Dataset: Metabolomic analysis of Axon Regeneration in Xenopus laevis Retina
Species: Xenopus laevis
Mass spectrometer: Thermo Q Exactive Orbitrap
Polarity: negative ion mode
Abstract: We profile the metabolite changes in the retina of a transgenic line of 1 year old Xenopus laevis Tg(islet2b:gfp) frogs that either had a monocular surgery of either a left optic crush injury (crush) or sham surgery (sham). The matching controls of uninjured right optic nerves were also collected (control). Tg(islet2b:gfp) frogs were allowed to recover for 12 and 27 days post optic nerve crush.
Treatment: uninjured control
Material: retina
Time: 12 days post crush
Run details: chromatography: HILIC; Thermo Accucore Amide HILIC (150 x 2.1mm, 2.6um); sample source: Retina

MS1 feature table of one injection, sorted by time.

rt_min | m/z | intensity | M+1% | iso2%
3.83 | 118.0135 | 2.3e4 | - | -
3.83 | 180.8776 | 1.5e4 | - | -
3.83 | 129.9748 | 1.5e4 | - | -
3.83 | 92.9268 | 1.2e4 | - | -
3.83 | 199.7996 | 1.2e4 | - | -
3.83 | 104.9527 | 9.6e3 | - | -
3.83 | 437.6876 | 9.5e3 | - | -
3.83 | 91.0113 | 8.7e3 | - | -
3.83 | 223.8493 | 7.9e3 | - | -
3.83 | 90.9794 | 5.6e3 | - | -
3.83 | 297.1532 | 5.1e3 | - | -
3.83 | 108.9008 | 4.6e3 | - | -
3.83 | 345.9826 | 3.7e3 | - | -
3.83 | 335.9929 | 2.9e3 | - | -
3.85 | 158.8459 | 7.4e4 | - | -
3.85 | 194.9881 | 5.1e4 | - | -
3.85 | 142.8957 | 4.5e4 | - | -
3.85 | 172.0904 | 4.0e4 | - | -
3.85 | 248.9606 | 3.7e4 | - | -
3.85 | 91.0042 | 2.6e4 | - | -
3.85 | 139.0010 | 2.5e4 | - | -
3.85 | 197.8027 | 2.5e4 | - | -
3.85 | 316.9482 | 1.9e4 | - | -
3.85 | 195.8056 | 1.8e4 | - | -
3.85 | 300.0970 | 1.8e4 | - | -
3.85 | 185.8651 | 1.7e4 | - | -
3.85 | 197.8141 | 1.1e4 | - | -
3.85 | 384.9358 | 1.0e4 | - | -
3.85 | 177.8441 | 9.4e3 | - | -
3.85 | 126.8799 | 9.1e3 | - | -
3.85 | 128.8771 | 7.2e3 | - | -
3.85 | 332.9223 | 7.0e3 | - | -
3.85 | 91.0108 | 6.5e3 | - | -
3.85 | 222.8111 | 5.4e3 | - | -
3.85 | 230.7662 | 5.0e3 | - | -
3.85 | 216.9370 | 4.7e3 | - | -
3.85 | 395.1760 | 4.5e3 | - | -
3.85 | 125.8719 | 3.5e3 | - | -
3.87 | 144.9909 | 6.1e4 | - | -
3.87 | 257.0466 | 1.1e4 | - | -
3.87 | 256.8221 | 7.4e3 | - | -
3.87 | 130.9915 | 7.2e3 | - | -
3.87 | 288.0880 | 5.7e3 | - | -
3.87 | 536.0655 | 5.7e3 | - | -
3.87 | 87.7104 | 5.3e3 | - | -
3.87 | 197.8358 | 4.2e3 | - | -
3.87 | 161.8644 | 3.9e3 | - | -
3.87 | 259.0436 | 3.6e3 | - | -
3.87 | 263.9575 | 3.3e3 | - | -
3.87 | 499.2836 | 3.2e3 | - | -
3.87 | 156.9115 | 2.9e3 | - | -
3.89 | 68.9944 | 6.2e4 | - | -
3.89 | 208.9875 | 1.4e4 | - | -
3.89 | 181.8602 | 7.7e3 | - | -
3.89 | 81.9769 | 6.2e3 | - | -
3.89 | 309.1016 | 5.4e3 | - | -
3.89 | 223.0834 | 5.3e3 | - | -
3.89 | 261.1440 | 5.2e3 | - | -
3.89 | 296.9976 | 4.2e3 | - | -
3.89 | 258.0555 | 3.4e3 | - | -
3.89 | 91.8757 | 3.2e3 | - | -
3.94 | 172.0839 | 5.8e4 | - | -
3.94 | 132.8639 | 1.6e4 | - | -
3.94 | 141.8942 | 6.1e3 | - | -
3.94 | 216.8767 | 3.8e3 | - | -
3.94 | 84.0078 | 3.2e3 | - | -
3.97 | 180.9725 | 5.0e4 | - | -
3.97 | 248.9606 | 3.4e4 | - | -
3.97 | 169.8733 | 2.5e4 | - | -
3.97 | 195.8056 | 2.5e4 | - | -
3.97 | 172.0636 | 1.2e4 | - | -
3.97 | 172.1109 | 1.2e4 | - | -
3.97 | 126.8800 | 1.2e4 | - | -
3.97 | 132.8510 | 7.6e3 | - | -
3.97 | 197.7783 | 7.2e3 | - | -
3.97 | 445.6757 | 7.0e3 | - | -
3.97 | 195.8377 | 6.4e3 | - | -
3.97 | 228.7986 | 6.2e3 | - | -
3.97 | 156.8728 | 6.0e3 | - | -
3.97 | 269.7463 | 3.6e3 | - | -
3.97 | 423.2226 | 3.5e3 | - | -
3.97 | 145.0497 | 3.0e3 | - | -
3.97 | 265.7501 | 2.9e3 | - | -
3.99 | 169.8344 | 4.9e3 | - | -
3.99 | 197.9225 | 4.1e3 | - | -
4.04 | 159.8686 | 6.9e4 | - | -
4.04 | 135.9700 | 4.3e4 | - | -
4.04 | 105.9593 | 3.4e4 | - | -
4.04 | 197.8027 | 3.4e4 | - | -
4.04 | 224.8034 | 3.3e4 | - | -
4.04 | 197.8128 | 3.2e4 | - | -
4.04 | 139.0010 | 2.8e4 | - | -
4.04 | 126.9348 | 2.6e4 | - | -
4.04 | 197.8144 | 1.4e4 | - | -
4.04 | 159.8779 | 1.2e4 | - | -
4.04 | 131.0353 | 1.0e4 | - | -
4.04 | 180.8779 | 9.6e3 | - | -
4.04 | 437.6876 | 9.3e3 | - | -
4.04 | 102.9008 | 5.0e3 | - | -
4.04 | 90.0085 | 4.8e3 | - | -
4.04 | 140.9851 | 4.7e3 | - | -
4.04 | 211.0584 | 3.3e3 | - | -
4.06 | 166.8324 | 6.9e4 | - | -
4.06 | 170.8701 | 6.7e4 | - | -
4.06 | 209.8334 | 6.7e4 | - | -
4.06 | 186.0014 | 6.5e4 | - | -
4.06 | 161.8416 | 6.4e4 | - | -
4.06 | 128.9586 | 6.2e4 | - | -
4.06 | 180.9725 | 5.7e4 | - | -
4.06 | 155.9697 | 5.6e4 | - | -
4.06 | 219.8551 | 5.2e4 | - | -
4.06 | 105.0182 | 4.9e4 | - | -
4.06 | 107.9927 | 4.8e4 | - | -
4.06 | 159.8444 | 3.7e4 | - | -
4.06 | 148.9489 | 3.5e4 | - | -
4.06 | 191.8546 | 3.3e4 | - | -
4.06 | 137.0082 | 2.8e4 | - | -
4.06 | 248.9606 | 2.8e4 | - | -
4.06 | 185.8651 | 2.5e4 | - | -
4.06 | 102.9556 | 2.1e4 | - | -
4.06 | 204.9436 | 1.9e4 | - | -
4.06 | 177.8441 | 1.7e4 | - | -
4.06 | 214.8796 | 1.6e4 | - | -
4.06 | 223.8493 | 1.6e4 | - | -
4.06 | 179.8412 | 1.6e4 | - | -
4.06 | 107.9847 | 1.6e4 | - | -
4.06 | 219.0903 | 1.5e4 | - | -
4.06 | 203.9467 | 1.5e4 | - | -
4.06 | 126.8800 | 1.5e4 | - | -
4.06 | 129.9748 | 1.3e4 | - | -
4.06 | 203.8441 | 1.3e4 | - | -
4.06 | 150.9461 | 1.3e4 | - | -
4.06 | 157.8623 | 1.3e4 | - | -
4.06 | 308.9644 | 1.2e4 | - | -
4.06 | 224.8267 | 1.2e4 | - | -
4.06 | 136.9088 | 1.1e4 | - | -
4.06 | 789.3721 | 1.1e4 | - | -
4.06 | 163.8462 | 1.1e4 | - | -
4.06 | 161.8750 | 1.1e4 | - | -
4.06 | 256.8220 | 1.0e4 | - | -
4.06 | 124.9539 | 1.0e4 | - | -
4.06 | 87.7112 | 9.2e3 | - | -
4.06 | 288.0880 | 8.9e3 | - | -
4.06 | 104.9527 | 8.9e3 | - | -
4.06 | 210.8235 | 8.8e3 | - | -
4.06 | 182.0219 | 8.8e3 | - | -
4.06 | 204.7911 | 8.7e3 | - | -
4.06 | 211.8306 | 8.2e3 | - | -
4.06 | 236.0806 | 8.0e3 | - | -
4.06 | 237.0886 | 7.1e3 | - | -
4.06 | 182.8995 | 6.9e3 | - | -
4.06 | 197.8165 | 6.8e3 | - | -
4.06 | 299.8664 | 5.8e3 | - | -
4.06 | 245.7927 | 5.4e3 | - | -
4.06 | 87.7089 | 5.3e3 | - | -
4.06 | 197.8892 | 5.2e3 | - | -
4.06 | 87.0075 | 4.9e3 | - | -
4.06 | 222.8111 | 4.8e3 | - | -
4.06 | 353.0763 | 4.2e3 | - | -
4.06 | 218.9634 | 3.2e3 | - | -
4.15 | 436.0717 | 8.0e3 | - | -
4.15 | 285.9088 | 5.3e3 | - | -
4.15 | 87.7116 | 4.2e3 | - | -
4.15 | 159.0066 | 3.9e3 | - | -
4.16 | 173.0844 | 5.9e4 | - | -
4.16 | 336.0781 | 4.7e4 | - | -
4.16 | 68.9944 | 4.1e4 | - | -
4.16 | 186.0014 | 3.6e4 | - | -
4.16 | 105.9593 | 2.8e4 | - | -
4.16 | 107.9927 | 2.8e4 | - | -
4.16 | 391.1893 | 2.4e4 | 35 | -
4.16 | 102.9557 | 2.1e4 | - | -
4.16 | 118.0135 | 1.8e4 | - | -
4.16 | 158.8700 | 1.8e4 | - | -
4.16 | 300.0971 | 1.5e4 | - | -
4.16 | 387.0783 | 1.5e4 | - | -
4.16 | 172.0933 | 9.5e3 | - | -
4.16 | 199.8093 | 9.3e3 | - | -
4.16 | 195.8040 | 9.0e3 | - | -
4.16 | 180.8130 | 7.7e3 | - | -
4.16 | 310.7335 | 6.0e3 | - | -
4.16 | 258.0559 | 5.1e3 | - | -
4.16 | 195.8014 | 5.0e3 | - | -
4.16 | 145.0497 | 4.5e3 | - | -
4.16 | 156.8727 | 4.4e3 | - | -
4.16 | 329.1316 | 4.3e3 | - | -
4.16 | 195.8178 | 4.2e3 | - | -
4.16 | 267.7482 | 4.2e3 | - | -
4.16 | 75.0075 | 3.4e3 | - | -
4.16 | 409.1916 | 3.3e3 | - | -
4.16 | 130.9289 | 3.0e3 | - | -
4.18 | 224.8033 | 2.7e4 | - | -
4.18 | 156.0559 | 2.4e4 | - | -
4.18 | 109.9817 | 8.4e3 | - | -
4.18 | 128.8770 | 6.5e3 | - | -
4.18 | 182.8099 | 4.6e3 | - | -
4.18 | 117.0196 | 4.5e3 | - | -
4.18 | 245.7523 | 4.5e3 | - | -
4.18 | 299.0999 | 3.7e3 | - | -
4.18 | 172.1001 | 3.5e3 | - | -
4.20 | 134.8680 | 8.6e3 | - | -
4.22 | 171.8312 | 7.9e3 | - | -
4.22 | 87.7090 | 6.6e3 | - | -
4.23 | 167.8358 | 1.5e4 | - | -
4.23 | 90.9939 | 6.4e3 | - | -
4.25 | 224.8033 | 3.8e4 | - | -
4.25 | 137.0081 | 1.3e4 | - | -
4.25 | 160.8377 | 8.5e3 | - | -
4.25 | 125.8831 | 5.7e3 | - | -
4.27 | 128.9586 | 5.3e4 | - | -
4.27 | 105.0182 | 4.9e4 | - | -
4.27 | 179.9021 | 4.8e4 | - | -
4.27 | 180.9725 | 4.6e4 | - | -
4.27 | 219.8551 | 4.4e4 | - | -
4.27 | 178.9766 | 3.8e4 | - | -
4.27 | 107.9927 | 3.6e4 | - | -
4.27 | 248.9605 | 3.0e4 | - | -
4.27 | 148.9489 | 2.5e4 | - | -
4.27 | 132.8692 | 2.5e4 | - | -
4.27 | 105.9593 | 2.4e4 | - | -
4.27 | 181.8992 | 2.1e4 | - | -
4.27 | 145.9408 | 2.0e4 | - | -
4.27 | 159.9786 | 1.9e4 | - | -
4.27 | 172.9934 | 1.8e4 | - | -
4.27 | 223.8493 | 1.6e4 | - | -
4.27 | 316.9482 | 1.5e4 | - | -
4.27 | 220.8140 | 1.4e4 | - | -
4.27 | 107.9846 | 1.4e4 | - | -
4.27 | 202.8021 | 1.3e4 | - | -
4.27 | 226.9658 | 1.2e4 | - | -
4.27 | 209.0613 | 1.1e4 | - | -
4.27 | 104.9528 | 8.9e3 | - | -
4.27 | 161.8491 | 8.5e3 | - | -
4.27 | 258.9161 | 8.3e3 | - | -
4.27 | 188.8608 | 8.3e3 | - | -
4.27 | 118.9297 | 8.1e3 | - | -
4.27 | 130.9557 | 8.0e3 | - | -
4.27 | 194.9238 | 7.8e3 | - | -
4.27 | 257.9191 | 7.6e3 | - | -
4.27 | 518.0747 | 7.4e3 | - | -
4.27 | 131.9892 | 7.2e3 | - | -
4.27 | 210.8235 | 7.0e3 | - | -
4.27 | 247.8902 | 6.8e3 | - | -
4.27 | 131.0353 | 6.7e3 | - | -
4.27 | 384.9359 | 6.6e3 | - | -
4.27 | 206.7887 | 6.5e3 | - | -
4.27 | 186.8636 | 6.3e3 | - | -
4.27 | 170.9435 | 6.3e3 | - | -
4.27 | 238.8582 | 6.2e3 | - | -
4.27 | 264.9347 | 6.1e3 | - | -
4.27 | 237.8613 | 5.6e3 | - | -
4.27 | 232.7636 | 5.3e3 | - | -
4.27 | 124.9540 | 5.1e3 | - | -
4.27 | 294.8803 | 5.1e3 | - | -
4.27 | 303.9130 | 5.0e3 | - | -
4.27 | 264.1356 | 4.7e3 | - | -
4.27 | 197.8353 | 4.5e3 | - | -
4.27 | 233.9306 | 4.5e3 | - | -
4.27 | 121.9120 | 3.6e3 | - | -
4.27 | 288.0880 | 3.1e3 | - | -
4.27 | 91.8757 | 3.0e3 | - | -
4.27 | 195.7374 | 3.0e3 | - | -
4.29 | 209.8334 | 6.1e4 | - | -
4.29 | 180.8990 | 5.7e4 | - | -
4.29 | 159.8686 | 5.1e4 | - | -
4.29 | 135.9700 | 4.5e4 | - | -
4.29 | 174.9554 | 4.4e4 | - | -
4.29 | 142.8957 | 4.0e4 | - | -
4.29 | 197.8026 | 3.2e4 | - | -
4.29 | 132.8694 | 2.9e4 | - | -
4.29 | 146.9377 | 2.3e4 | - | -
4.29 | 232.1090 | 2.0e4 | - | -
4.29 | 249.9418 | 1.9e4 | - | -
4.29 | 204.9436 | 1.8e4 | - | -
4.29 | 226.8013 | 1.7e4 | - | -
4.29 | 199.8090 | 1.6e4 | - | -
4.29 | 164.0040 | 1.3e4 | - | -
4.29 | 126.8799 | 1.2e4 | - | -
4.29 | 159.8779 | 9.7e3 | - | -
4.29 | 130.9827 | 8.9e3 | - | -
4.29 | 114.9887 | 8.7e3 | - | -
4.29 | 175.9680 | 8.5e3 | - | -
4.29 | 164.9265 | 8.5e3 | - | -
4.29 | 174.0877 | 7.9e3 | - | -
4.29 | 213.8025 | 7.8e3 | - | -
4.29 | 293.8836 | 7.0e3 | - | -
4.29 | 161.8750 | 6.6e3 | - | -
4.29 | 168.8355 | 6.6e3 | - | -
4.29 | 325.8333 | 5.8e3 | - | -
4.29 | 143.8641 | 5.5e3 | - | -
4.29 | 224.9825 | 5.0e3 | - | -
4.29 | 87.7123 | 5.0e3 | - | -
4.29 | 194.9148 | 4.9e3 | - | -
4.29 | 181.8383 | 4.9e3 | - | -
4.29 | 243.7956 | 4.7e3 | - | -
4.29 | 311.9558 | 4.6e3 | - | -
4.29 | 183.8477 | 4.6e3 | - | -
4.29 | 348.0105 | 4.5e3 | - | -
4.29 | 115.0025 | 4.2e3 | - | -
4.29 | 335.8624 | 4.0e3 | - | -
4.29 | 191.9300 | 3.9e3 | - | -
4.29 | 183.9196 | 3.9e3 | - | -
4.29 | 87.7132 | 3.8e3 | - | -
4.29 | 335.9985 | 3.6e3 | - | -
4.29 | 193.9179 | 3.6e3 | - | -
4.29 | 184.8859 | 3.5e3 | - | -
4.29 | 195.7826 | 3.5e3 | - | -
4.29 | 206.9213 | 3.5e3 | - | -
4.30 | 156.0559 | 2.1e4 | - | -
4.30 | 132.8637 | 2.0e4 | - | -
4.30 | 138.0187 | 6.7e3 | - | -
4.30 | 228.7985 | 6.5e3 | - | -
4.30 | 227.8942 | 4.8e3 | - | -
4.30 | 172.1111 | 4.5e3 | - | -
4.30 | 132.8515 | 4.0e3 | - | -
4.30 | 172.0744 | 3.9e3 | - | -
4.30 | 242.9434 | 3.6e3 | - | -
4.30 | 195.8382 | 3.2e3 | - | -
4.32 | 159.8679 | 3.2e4 | - | -
4.32 | 167.8358 | 1.6e4 | - | -
4.32 | 154.9228 | 3.0e3 | - | -
4.36 | 112.9822 | 1.0e4 | - | -
4.36 | 180.8779 | 4.2e3 | - | -
4.39 | 167.8359 | 1.5e4 | - | -
4.39 | 196.8524 | 3.2e3 | - | -
4.39 | 239.7932 | 3.2e3 | - | -
4.39 | 468.0775 | 3.1e3 | - | -
4.43 | 94.9239 | 5.0e3 | - | -
4.43 | 197.8892 | 4.0e3 | - | -
4.44 | 142.8957 | 3.0e4 | - | -
4.44 | 171.8312 | 5.0e3 | - | -
4.44 | 131.0353 | 4.3e3 | - | -
4.46 | 87.7137 | 5.0e3 | - | -
4.46 | 166.9235 | 3.5e3 | - | -
4.46 | 237.0993 | 3.2e3 | - | -
4.48 | 240.8552 | 3.6e3 | - | -
4.48 | 789.4372 | 3.4e3 | - | -
4.50 | 170.8701 | 7.0e4 | - | -
4.50 | 221.8521 | 5.9e4 | - | -
4.50 | 173.0844 | 5.4e4 | - | -
4.50 | 172.8671 | 4.7e4 | - | -
4.50 | 128.9586 | 4.5e4 | - | -
4.50 | 135.9700 | 4.2e4 | - | -
4.50 | 169.8732 | 3.5e4 | - | -
4.50 | 224.8033 | 3.5e4 | - | -
4.50 | 105.0182 | 3.4e4 | - | -
4.50 | 248.9605 | 3.1e4 | - | -
4.50 | 191.8546 | 3.1e4 | - | -
4.50 | 171.8702 | 2.5e4 | - | -
4.50 | 199.7995 | 2.3e4 | - | -
4.50 | 182.8960 | 2.0e4 | - | -
4.50 | 177.8441 | 1.9e4 | - | -
4.50 | 102.9557 | 1.9e4 | - | -
4.50 | 179.8412 | 1.8e4 | - | -
4.50 | 203.9467 | 1.6e4 | - | -
4.50 | 156.0559 | 1.4e4 | - | -
4.50 | 126.8799 | 1.4e4 | - | -
4.50 | 162.8346 | 1.3e4 | - | -
4.50 | 135.9119 | 1.3e4 | - | -
4.50 | 218.8169 | 1.3e4 | - | -
4.50 | 136.9088 | 1.3e4 | - | -
4.50 | 170.8326 | 1.1e4 | - | -
4.50 | 239.7602 | 1.1e4 | - | -
4.50 | 306.9668 | 9.8e3 | - | -
4.50 | 96.9589 | 9.4e3 | - | -
4.50 | 92.9268 | 8.9e3 | - | -
4.50 | 215.8682 | 8.8e3 | - | -
4.50 | 231.0709 | 8.7e3 | - | -
4.50 | 180.8116 | 8.4e3 | - | -
4.50 | 128.8771 | 8.1e3 | - | -
4.50 | 173.0937 | 7.6e3 | - | -
4.50 | 159.8592 | 7.6e3 | - | -
4.50 | 211.8055 | 7.6e3 | - | -
4.50 | 238.8582 | 7.5e3 | - | -
4.50 | 181.8382 | 7.1e3 | - | -
4.50 | 217.8652 | 6.9e3 | - | -
4.50 | 173.8673 | 6.7e3 | - | -
4.50 | 238.9316 | 6.6e3 | - | -
4.50 | 172.0933 | 6.5e3 | - | -
4.50 | 182.8994 | 6.2e3 | - | -
4.50 | 297.8694 | 6.2e3 | - | -
4.50 | 204.7911 | 5.9e3 | - | -
4.50 | 125.8719 | 5.8e3 | - | -
4.50 | 215.7995 | 5.6e3 | - | -
4.50 | 127.8689 | 5.5e3 | - | -
4.50 | 220.1000 | 5.0e3 | - | -
4.50 | 335.8622 | 4.9e3 | - | -
4.50 | 299.8664 | 4.8e3 | - | -
4.50 | 188.9711 | 4.6e3 | - | -
4.50 | 185.8448 | 4.3e3 | - | -
4.50 | 196.9464 | 4.3e3 | - | -
4.50 | 275.8799 | 4.0e3 | - | -
4.50 | 119.9459 | 3.8e3 | - | -
4.50 | 216.9369 | 3.7e3 | - | -
4.50 | 182.0219 | 3.0e3 | - | -
4.50 | 239.8584 | 3.0e3 | - | -
4.51 | 177.8648 | 3.1e4 | - | -
4.51 | 172.0836 | 2.5e4 | - | -
4.51 | 181.8601 | 7.9e3 | - | -
4.51 | 169.8343 | 7.8e3 | - | -
